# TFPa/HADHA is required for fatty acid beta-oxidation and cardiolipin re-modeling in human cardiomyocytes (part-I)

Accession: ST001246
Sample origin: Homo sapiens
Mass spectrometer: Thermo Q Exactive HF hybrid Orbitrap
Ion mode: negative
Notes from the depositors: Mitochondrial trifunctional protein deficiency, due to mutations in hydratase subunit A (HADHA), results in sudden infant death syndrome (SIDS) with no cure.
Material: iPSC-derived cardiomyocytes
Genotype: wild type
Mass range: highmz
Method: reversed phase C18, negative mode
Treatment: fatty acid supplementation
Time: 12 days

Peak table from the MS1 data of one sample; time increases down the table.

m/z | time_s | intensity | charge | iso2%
1253.812 | 302 | 1.1e5 | 1 | 34
1297.041 | 302 | 5.6e4 | 1 | 41
1457.063 | 302 | 1.9e4 | - | -
1472.071 | 303 | 1.1e5 | 1 | 42
1602.070 | 303 | 6.2e4 | 1 | -
1502.011 | 303 | 6.1e4 | 1 | -
1628.089 | 303 | 5.0e4 | 1 | -
1462.027 | 303 | 4.4e4 | 1 | 79
1528.055 | 303 | 4.3e4 | - | -
1439.013 | 303 | 3.6e4 | 1 | -
1600.052 | 303 | 3.4e4 | 1 | -
1626.070 | 303 | 2.6e4 | - | -
1488.040 | 303 | 2.6e4 | - | -
1654.116 | 303 | 2.3e4 | 1 | -
1535.027 | 303 | 1.7e4 | - | -
1536.057 | 303 | 7.8e4 | 1 | 76
1430.023 | 303 | 5.1e4 | 1 | 41
1612.096 | 303 | 5.6e4 | - | -
1456.068 | 303 | 1.8e4 | - | -
1562.084 | 304 | 3.2e4 | 1 | -
1568.118 | 305 | 1.1e5 | 1 | -
1672.155 | 305 | 4.7e4 | 1 | 68
1516.101 | 305 | 4.1e4 | 1 | -
1223.005 | 305 | 3.2e4 | 1 | 33
1619.141 | 305 | 2.8e4 | - | -
1930.406 | 305 | 2.5e4 | 1 | 48
1679.142 | 305 | 2.3e4 | - | -
1255.008 | 305 | 2.1e4 | 1 | 50
1930.908 | 305 | 2.1e4 | 1 | -
1664.143 | 305 | 1.9e4 | - | -
1691.168 | 305 | 6.5e4 | - | -
1658.142 | 305 | 5.8e4 | 1 | 52
1936.414 | 305 | 3.7e4 | - | -
1925.404 | 305 | 3.4e4 | 1 | 35
1925.903 | 305 | 2.9e4 | 1 | 27
1662.119 | 305 | 1.7e4 | - | -
1934.408 | 305 | 8.7e4 | 2 | -
1542.622 | 305 | 3.1e4 | - | -
1955.416 | 305 | 2.6e4 | - | -
1647.137 | 305 | 2.0e4 | - | -
